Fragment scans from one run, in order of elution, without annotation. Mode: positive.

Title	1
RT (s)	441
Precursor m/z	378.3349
mz,Relative
121.8845,2
172.9381,18
179.0864,17
193.1392,7
195.1227,21
199.0329,7
200.9955,2
211.0802,18
232.0264,14
237.7671,2
254.0995,7
300.8676,2
307.1663,27
316.1867,10
321.2445,15
322.2894,19
324.1946,21
332.2955,19
333.2929,19
338.0099,17
338.9500,17
362.3681,26
364.3160,10
376.3176,21
378.3305,100
//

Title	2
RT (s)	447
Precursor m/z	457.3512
mz,Relative
105.0697,13
146.9079,17
154.1423,15
184.0815,12
185.0809,14
194.1947,19
225.1237,18
238.1582,16
274.9574,25
284.1116,12
304.3386,12
323.2632,12
345.2847,15
381.3120,18
385.3759,21
397.2570,16
416.1485,17
417.0656,13
417.2199,17
419.1186,13
438.3672,20
439.3556,26
440.2882,20
440.3633,13
452.7571,14
455.1886,12
455.3558,68
457.3494,100
//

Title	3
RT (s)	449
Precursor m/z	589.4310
mz,Relative
133.0891,18
143.0918,14
201.9763,13
233.1925,13
281.1136,12
332.8092,13
359.1986,10
369.7923,17
376.3320,13
397.3404,11
411.3647,22
422.1361,12
423.1107,15
426.3664,13
429.3685,11
465.2630,12
478.3391,14
507.3564,17
530.4938,12
534.0532,12
546.3819,14
551.0438,13
579.8663,14
586.4849,11
587.4432,16
587.5325,17
587.6867,15
589.4323,100
//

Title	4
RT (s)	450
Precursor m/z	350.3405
mz,Relative
95.0836,24
96.0886,26
110.1028,19
121.1068,26
151.1497,19
166.0921,16
175.1437,19
184.2074,15
196.2049,16
209.1987,11
226.1769,18
230.0204,2
230.1591,4
261.1202,16
265.2293,16
267.1561,24
268.2621,14
295.1435,5
306.3139,20
308.3214,14
320.3052,20
321.3177,22
333.2864,17
333.3237,20
334.2731,14
335.8539,5
348.1893,16
350.3424,100
//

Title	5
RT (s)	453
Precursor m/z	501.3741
mz,Relative
162.0277,22
164.9282,12
175.1206,18
177.1126,19
195.0730,18
200.9451,13
245.1447,16
275.1900,15
284.1737,16
288.9258,18
293.1758,24
314.9475,18
329.1360,15
368.8731,18
369.7863,13
397.8296,14
415.1613,22
435.9911,13
439.7812,14
441.2668,16
457.1437,16
460.0943,15
467.7466,17
481.4155,14
482.4455,15
486.3311,24
499.3835,15
501.3764,100
//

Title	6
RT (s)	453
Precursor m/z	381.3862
mz,Relative
95.0835,31
131.0890,18
171.0168,15
181.8993,28
214.9864,16
232.0752,20
244.8428,18
250.2764,17
268.1187,38
297.2990,17
304.2571,24
313.0310,23
315.8620,20
321.2379,14
321.3198,22
324.2667,24
336.9220,17
337.3199,18
338.3481,54
339.9065,26
340.3611,16
343.1655,14
347.8849,16
361.3324,20
362.3535,26
363.3495,20
379.3674,19
381.3834,100
//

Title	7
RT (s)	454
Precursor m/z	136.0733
mz,Relative
135.0936,36
135.5399,8
135.7252,17
136.0750,100
136.1076,28
136.2120,23
//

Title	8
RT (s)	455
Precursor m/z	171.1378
mz,Relative
92.0488,31
93.0549,50
114.0894,52
141.8759,5
171.1348,100
//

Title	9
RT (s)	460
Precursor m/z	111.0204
mz,Relative
78.9967,100
97.0106,73
98.9635,87
100.0106,75
//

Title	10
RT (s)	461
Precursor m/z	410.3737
mz,Relative
107.0904,64
121.1025,53
129.0959,51
136.0778,44
187.8140,40
195.1205,59
238.2341,46
250.2203,67
251.0481,34
259.2445,46
266.1694,44
274.1131,44
323.2299,40
332.3218,47
338.3359,53
341.2354,42
348.3222,42
350.0657,37
350.3395,44
366.2096,55
366.3618,36
373.2321,51
376.3198,47
391.3024,35
393.3527,57
408.3368,53
408.3763,42
410.3698,100
//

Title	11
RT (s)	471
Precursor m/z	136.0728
mz,Relative
100.1113,2
103.0529,21
136.0738,100
//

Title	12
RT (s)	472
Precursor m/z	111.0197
mz,Relative
88.0063,100
88.9977,79
97.0106,63
99.9464,56
100.0120,72
106.0107,73
109.0164,59
//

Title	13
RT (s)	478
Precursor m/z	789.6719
mz,Relative
200.9549,17
308.8821,14
325.8210,17
334.1819,13
350.3464,11
360.0096,23
360.3263,17
361.3300,12
362.3333,12
365.3634,14
379.0292,13
391.3711,15
403.1519,12
406.3329,100
406.3684,11
407.3476,57
411.3488,21
427.2786,11
448.3308,15
459.8416,15
502.9688,11
611.3545,12
638.4144,12
670.4854,13
676.3877,24
742.2678,12
771.8281,15
786.6407,11
//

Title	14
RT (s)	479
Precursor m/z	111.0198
mz,Relative
88.0012,34
89.0019,34
96.0111,32
96.9838,46
97.0145,81
97.1287,10
98.0105,46
98.9623,37
100.0096,34
101.0092,45
106.0134,41
108.8946,17
109.0185,100
109.1001,9
109.1499,17
//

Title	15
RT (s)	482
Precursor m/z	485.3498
mz,Relative
87.0414,7
89.0619,100
101.0712,67
126.1094,7
141.1341,81
167.0449,61
217.1063,72
235.9177,63
237.0581,87
241.0944,58
318.0406,48
342.1187,19
350.8747,63
359.3003,73
369.0357,57
373.3219,42
377.8221,21
423.2234,52
438.3673,70
441.2985,63
461.2790,18
472.0375,7
482.3915,25
483.3308,52
//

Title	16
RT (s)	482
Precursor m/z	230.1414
mz,Relative
102.9992,45
172.0977,42
184.8862,6
189.1167,26
190.1269,38
208.9841,3
230.1412,100
//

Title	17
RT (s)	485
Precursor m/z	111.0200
mz,Relative
87.9975,80
92.9557,17
97.0072,100
100.0106,75
106.0195,40
111.0232,100
//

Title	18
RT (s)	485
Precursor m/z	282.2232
mz,Relative
146.8742,3
152.0391,15
192.1361,9
196.8888,17
201.1379,14
210.1353,11
211.1355,27
221.1855,13
224.0720,12
225.9628,2
250.1363,9
264.0985,15
265.1820,19
282.2214,100
//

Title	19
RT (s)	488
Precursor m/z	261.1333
mz,Relative
85.0734,27
138.1152,17
158.9733,34
203.1250,20
239.2457,34
244.8815,21
259.1718,9
259.2806,16
261.1346,100
//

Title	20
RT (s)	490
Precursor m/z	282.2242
mz,Relative
106.1341,2
142.1231,14
165.1589,14
186.1834,14
197.0645,14
209.0674,16
211.1418,21
223.1503,11
224.0735,15
235.2920,5
240.9709,13
242.8696,15
279.9214,6
280.2242,14
282.2232,100
//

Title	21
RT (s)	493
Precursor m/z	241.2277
mz,Relative
83.0823,43
83.9508,5
149.0792,53
168.0658,39
179.1267,5
185.8761,54
199.2214,46
219.1696,49
228.0226,52
239.0539,21
241.2283,100
//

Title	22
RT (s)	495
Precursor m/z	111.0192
mz,Relative
88.0015,66
89.0013,52
97.0066,74
100.0159,100
102.0122,60
106.0147,53
109.0183,54
//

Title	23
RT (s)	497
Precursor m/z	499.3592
mz,Relative
114.0913,45
133.0881,55
137.0065,31
235.1469,33
244.8454,32
257.1222,43
326.1914,41
328.1549,38
329.1893,43
338.3277,29
345.2377,36
360.3232,50
380.2964,44
401.2304,30
402.2984,43
406.7370,33
432.7953,33
436.4219,29
439.9344,37
441.7002,29
451.3713,33
458.3890,40
459.3250,69
497.1889,33
497.2466,33
497.2820,31
497.7654,40
499.3607,100
//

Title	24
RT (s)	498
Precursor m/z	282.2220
mz,Relative
124.8945,3
134.0900,26
147.1213,29
166.0967,6
169.1004,20
170.1024,22
172.0085,26
181.0980,25
191.1163,24
195.1669,25
196.1069,27
197.0742,27
207.1127,21
209.1647,26
210.1164,9
224.0226,6
225.1697,32
228.8181,3
234.8847,26
244.8392,26
265.1313,24
267.2170,19
282.2202,100
//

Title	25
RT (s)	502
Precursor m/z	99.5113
mz,Relative
88.0057,100
98.0036,93
//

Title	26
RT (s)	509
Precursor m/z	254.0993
mz,Relative
95.0831,16
123.0832,26
163.1575,15
170.0994,15
172.0981,43
173.0944,17
183.1501,25
185.8831,20
194.0736,25
217.0190,29
222.1393,30
239.1471,21
254.0966,100
//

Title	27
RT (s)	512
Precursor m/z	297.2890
mz,Relative
115.0849,49
127.9860,3
129.1018,20
141.9747,21
168.1370,16
175.1039,11
184.8878,34
185.1114,19
215.8812,24
219.1242,33
231.0303,21
239.1202,7
252.8768,17
253.2215,8
256.1724,15
257.2480,18
261.2184,17
273.9236,21
275.2546,22
280.1381,17
283.1745,18
286.1902,10
295.1077,25
295.2785,18
297.2862,100
//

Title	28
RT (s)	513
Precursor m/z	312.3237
mz,Relative
107.9659,25
111.1205,22
123.1142,24
130.8995,2
161.0948,24
163.1068,2
184.8870,11
185.1656,27
188.0771,16
191.1791,21
219.0094,19
228.1174,36
240.7586,2
244.8386,22
252.8737,23
262.0899,39
268.1304,6
271.2616,21
290.9828,23
295.2717,18
309.9137,11
312.3241,100
//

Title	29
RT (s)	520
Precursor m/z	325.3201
mz,Relative
90.9738,9
95.0812,9
111.0346,21
111.1178,20
139.1439,12
143.1142,13
153.1575,9
180.0637,11
185.0115,12
200.8625,11
236.1199,9
239.2618,12
243.8814,12
255.1235,12
255.2410,8
256.0707,13
261.1511,10
261.8850,14
282.0917,9
283.9983,9
285.2729,11
286.1231,10
286.2879,8
303.2891,12
307.2421,7
308.2849,15
308.3408,14
325.3201,100
//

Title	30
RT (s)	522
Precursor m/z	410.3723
mz,Relative
80.9482,21
90.9757,20
93.0718,31
94.0237,19
138.0251,19
171.1617,20
175.1567,23
195.1221,18
221.1716,21
238.2020,19
269.2386,23
298.1383,27
331.2915,19
348.2617,19
348.3211,19
349.3263,19
351.3294,19
358.3327,25
359.1913,26
363.3405,21
366.3548,20
367.3649,25
376.3278,22
377.3220,36
378.3558,18
408.3012,21
408.4129,24
410.3726,100
//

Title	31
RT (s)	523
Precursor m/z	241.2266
mz,Relative
129.1042,4
179.8824,2
181.1887,21
198.2310,24
218.8801,2
241.2274,100
//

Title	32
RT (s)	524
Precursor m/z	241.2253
mz,Relative
85.0978,22
90.9814,13
106.9479,27
129.0793,10
169.0924,9
172.0942,18
181.1271,23
183.1718,14
201.9771,13
212.1064,5
222.1306,19
227.1247,18
238.2388,8
239.2987,14
241.2262,100
//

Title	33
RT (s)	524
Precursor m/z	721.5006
mz,Relative
76.0724,36
99.0773,27
152.0425,35
203.0580,30
275.0702,31
327.0729,35
360.3188,28
378.1393,28
383.1625,29
417.0576,31
424.1933,38
436.9863,28
452.8586,27
457.3034,28
495.2663,57
536.8820,32
554.3803,29
585.1245,39
586.6548,28
607.3869,31
627.3839,30
663.4531,40
664.4664,33
685.4227,31
686.9854,28
713.9621,42
719.4996,36
721.4963,100
//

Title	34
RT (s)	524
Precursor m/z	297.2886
mz,Relative
111.1164,29
121.0734,23
124.0890,11
152.0474,3
157.0823,20
161.0163,25
164.9326,24
172.0890,23
183.1476,4
184.8007,9
184.8832,16
185.1576,18
195.1888,12
196.1511,20
220.1497,26
225.1246,23
225.2021,15
253.1047,19
253.9088,13
254.2874,18
256.9178,17
257.0388,17
257.2397,23
278.1420,6
279.1974,21
282.2755,20
284.1156,17
297.2872,100
//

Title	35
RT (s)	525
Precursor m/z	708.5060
mz,Relative
163.8238,85
184.8938,46
187.1459,46
200.8654,46
251.0403,46
289.1106,49
301.8401,51
323.8109,46
327.0712,71
370.7949,48
383.1346,80
402.2220,47
409.9705,64
412.9103,48
420.7810,54
438.1799,49
439.1947,53
470.3886,52
535.1559,48
551.3232,100
593.4158,47
607.3854,81
608.3873,46
663.4388,59
664.4422,58
699.7697,56
703.5140,52
708.5042,89
//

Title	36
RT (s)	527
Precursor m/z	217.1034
mz,Relative
80.9446,11
90.9796,22
133.9356,20
145.0808,26
153.9361,15
158.0782,14
160.0868,13
162.0752,12
191.1270,14
199.2457,14
217.1038,100
//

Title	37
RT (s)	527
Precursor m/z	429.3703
mz,Relative
90.9754,15
95.0871,16
107.0877,16
123.0746,15
124.0868,17
126.1350,18
158.9693,18
162.9064,16
175.1235,15
187.1432,15
190.1278,13
202.1722,14
204.9236,15
211.1462,13
219.1391,14
233.1508,13
240.1792,15
268.1345,14
272.1073,17
274.1379,15
331.2989,15
366.3407,13
385.9151,18
387.3302,14
388.3091,15
427.2935,19
427.3474,15
429.3720,100
//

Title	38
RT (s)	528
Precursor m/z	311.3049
mz,Relative
80.9464,25
89.0592,19
149.1295,20
159.1147,18
162.0119,26
162.0878,24
181.0870,23
184.8845,19
210.2169,16
237.1171,20
239.1450,22
242.8642,18
244.2170,3
247.1494,14
251.9610,26
255.1173,27
267.1354,24
267.2881,18
272.1565,21
278.1189,19
283.1815,17
295.1346,33
311.3040,100
//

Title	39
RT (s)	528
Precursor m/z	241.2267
mz,Relative
86.1027,25
90.9777,22
113.0952,28
137.1297,25
143.1190,29
150.8266,2
158.0807,20
172.1073,25
186.1274,29
186.2197,28
195.1389,26
198.2171,21
199.1194,14
222.0685,28
223.1482,24
224.2008,22
235.1557,26
239.1727,14
241.2234,100
//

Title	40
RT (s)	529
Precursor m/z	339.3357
mz,Relative
85.1002,12
121.1041,11
139.0056,15
142.0531,15
153.1010,15
156.1419,13
170.1515,11
172.9848,15
181.1941,13
183.1611,12
196.0676,13
196.9679,13
198.1807,14
200.1110,15
209.1201,16
210.8892,12
244.8544,13
251.2263,12
254.2289,13
280.2949,20
293.2837,17
294.2787,12
320.2646,12
321.3148,11
322.2852,14
323.1888,18
323.2210,15
339.3365,100
//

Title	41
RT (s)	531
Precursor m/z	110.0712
mz,Relative
98.0017,22
100.0096,38
104.8833,34
110.0719,100
//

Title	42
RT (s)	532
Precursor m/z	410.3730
mz,Relative
149.1004,12
179.1796,12
202.1355,13
209.1863,14
239.2312,15
243.9438,15
250.1875,17
256.9689,17
263.2180,12
264.1252,13
266.2523,14
267.1810,12
289.2325,16
294.9442,11
296.3082,17
334.3179,12
338.3469,23
344.2259,11
348.3254,18
365.3683,12
366.3218,15
367.3766,19
376.3204,29
377.3237,14
378.3148,15
408.1291,12
408.3138,13
410.3719,100
//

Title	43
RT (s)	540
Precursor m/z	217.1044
mz,Relative
80.9465,13
82.9425,18
88.9711,6
90.9758,13
148.9816,10
158.9820,16
174.9517,13
201.0094,16
217.1056,100
//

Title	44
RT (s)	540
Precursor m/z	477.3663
mz,Relative
107.0652,60
174.9912,68
176.0316,51
179.0702,51
184.8863,64
188.1129,62
206.8980,73
219.1746,74
226.9482,71
227.0950,71
270.0028,56
270.9838,69
275.0210,52
306.8906,49
335.1643,87
384.3664,51
407.3317,55
409.7535,55
411.1230,70
419.0255,55
421.2261,69
434.4718,56
438.4135,52
459.2788,53
462.4329,52
474.4511,57
475.3642,100
475.3778,74
//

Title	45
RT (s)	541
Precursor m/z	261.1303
mz,Relative
80.9483,10
90.9721,9
116.9741,10
117.0149,2
125.0278,13
149.0835,7
162.9599,1
192.9981,9
203.1007,5
204.1220,7
204.1703,6
218.1398,8
219.0717,5
228.9834,1
240.0778,1
245.1502,3
258.9041,1
261.1303,100
//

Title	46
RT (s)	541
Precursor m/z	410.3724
mz,Relative
107.9703,21
109.1053,15
123.1166,15
128.1033,15
128.9530,13
137.1322,17
168.1425,14
173.1184,13
190.8964,14
193.1611,13
204.8754,13
212.2022,21
219.0658,15
222.1961,13
302.2413,14
305.3219,17
321.3260,16
338.3422,15
348.3239,35
349.2944,12
349.3344,12
351.1213,12
367.3694,12
371.1610,12
376.3147,20
393.3426,20
393.3877,18
410.3728,100
//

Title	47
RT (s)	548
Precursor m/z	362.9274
mz,Relative
82.9407,38
90.9748,65
136.0865,44
158.9634,31
167.9261,40
177.1069,42
178.1032,28
184.8956,46
191.9060,42
192.1181,41
195.0892,29
226.9531,100
241.2314,23
252.9059,20
253.0862,42
264.1190,24
278.8094,48
281.3081,30
292.8688,49
302.8086,38
303.1304,37
304.1593,19
305.0094,33
323.3072,30
333.2346,28
346.1656,30
361.1449,80
361.2200,43
//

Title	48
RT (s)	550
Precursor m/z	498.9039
mz,Relative
89.0594,38
142.0580,59
167.0050,40
175.1070,50
219.1689,54
226.0866,41
226.9565,100
263.0764,50
284.8102,42
309.1484,43
312.2393,34
320.8743,35
333.2818,44
361.1540,33
365.1457,49
371.1593,45
380.8821,40
384.7722,45
409.7981,75
419.2986,39
433.9252,33
435.9486,61
455.3379,34
480.4421,42
496.3559,37
496.3970,50
496.8698,39
497.3805,78
//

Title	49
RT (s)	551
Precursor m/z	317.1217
mz,Relative
80.9215,43
80.9463,44
107.9641,53
146.0430,29
148.9380,48
152.0477,54
155.0855,29
195.0975,37
201.0518,57
204.1307,39
232.8962,44
235.9402,51
237.0654,34
245.1286,60
245.1846,5
250.0872,56
257.1190,37
269.8659,34
274.1844,43
278.1260,51
307.2044,50
314.1887,22
315.0880,38
315.1404,47
315.2433,41
317.1198,100
//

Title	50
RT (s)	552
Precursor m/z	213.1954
mz,Relative
82.9444,98
120.0650,8
121.0670,100
129.0977,92
130.0845,65
146.8345,19
170.0947,70
172.1154,64
179.0704,83
183.7916,8
187.0103,84
195.0864,70
195.1253,33
213.1993,68
//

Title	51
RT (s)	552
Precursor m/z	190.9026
mz,Relative
80.9484,82
87.0445,100
109.1096,9
110.0879,86
114.0531,68
119.0498,88
130.0890,93
130.1072,21
131.0842,61
132.9872,30
146.9550,9
150.1001,68
174.1087,63
//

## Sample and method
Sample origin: Homo sapiens
Acquired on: maXis
Preparation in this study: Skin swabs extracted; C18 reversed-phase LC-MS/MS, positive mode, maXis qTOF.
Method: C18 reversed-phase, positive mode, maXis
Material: skin swab
Data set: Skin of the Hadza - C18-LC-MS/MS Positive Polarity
